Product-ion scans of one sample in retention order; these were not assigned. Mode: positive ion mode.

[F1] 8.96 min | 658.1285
strong (>30%): 655.435 447.297 389.253 177.117 175.137 133.089 117.096 115.079 99.084 89.066 87.049
medium (5-30%): 655.094 623.393 579.373 477.305 435.259 419.269 313.204

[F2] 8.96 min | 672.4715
strong (>30%): 670.959 670.457
medium (5-30%): 670.710 669.952 669.441 563.373 505.337 447.282 389.249 233.183 177.115 175.137 157.125 144.081 133.091 117.095 115.080 87.050

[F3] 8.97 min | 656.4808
strong (>30%): 595.370 563.378 505.333 447.290 421.234 389.254 233.179 177.114 175.137 133.090 117.095 115.080 108.091 99.085 89.065 87.049
medium (5-30%): 637.389 144.082

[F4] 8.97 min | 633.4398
strong (>30%): 631.085 630.750 630.414 630.081 563.369 447.291 407.192 175.136 117.095 115.079
medium (5-30%): 631.423 505.333 389.244 313.200 157.127 133.092 103.044 87.050

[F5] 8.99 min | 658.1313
strong (>30%): 655.440 621.414 563.381 505.335 447.297 389.252 233.177 175.137 157.126 133.089 117.096 99.084 89.066
medium (5-30%): 655.928 655.386 177.117 115.080 87.049

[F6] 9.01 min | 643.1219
strong (>30%): 563.378 505.342 447.294 389.251 331.210 233.179 177.118 175.137 157.125 133.089 117.095 99.086 89.065 87.050
medium (5-30%): 639.740 437.240 313.198 115.079

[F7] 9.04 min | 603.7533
strong (>30%): 601.399 601.065 600.733 563.379 389.254 175.138 117.096
medium (5-30%): 601.731 505.338 461.280 447.292 313.199 233.179 186.129 133.093 115.079 99.086 87.050

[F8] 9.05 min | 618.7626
strong (>30%): 616.409 616.073 615.743 615.404
medium (5-30%): 617.079 616.742 615.580 563.373 505.327 447.288 389.255 371.244 331.207 313.203 177.115 175.139 117.095
weak (<5%): 233.177

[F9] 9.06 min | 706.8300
strong (>30%): 177.115 175.136 133.088 117.095 99.084 89.065
medium (5-30%): 703.790 695.457 681.437 667.426 595.369 447.295 393.213 233.178 184.077 166.095 157.124 115.080

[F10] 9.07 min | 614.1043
strong (>30%): 612.396 611.892 611.392 581.361 563.372 505.331 447.290 389.253 359.034 355.071 349.185 313.205 299.062 233.179 175.136 133.091 117.095 89.065

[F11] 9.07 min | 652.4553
strong (>30%): 650.078 649.420 649.185 648.936 630.089 481.255 447.295 417.264 405.252 389.254 233.179 175.136 157.126 133.091 117.095 115.079 103.043 99.086

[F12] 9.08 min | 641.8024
strong (>30%): 640.083 639.749 639.413
medium (5-30%): 621.412 611.365 563.372 520.327 447.293 437.241 429.284 404.246 389.255 313.202 175.138 133.090 117.096 115.080 99.086

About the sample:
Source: Mus musculus
Acquired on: impact
Preparation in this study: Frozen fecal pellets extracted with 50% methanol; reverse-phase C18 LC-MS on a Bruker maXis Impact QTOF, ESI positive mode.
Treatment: uninfected control
Latitude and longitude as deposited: 32.84 N, 117.26 W
Material: feces
Health: healthy
Infection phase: pre
Time: day 0 post-infection
Method: LC-MS C18 positive ESI, maXis Impact
Extract: 50% methanol
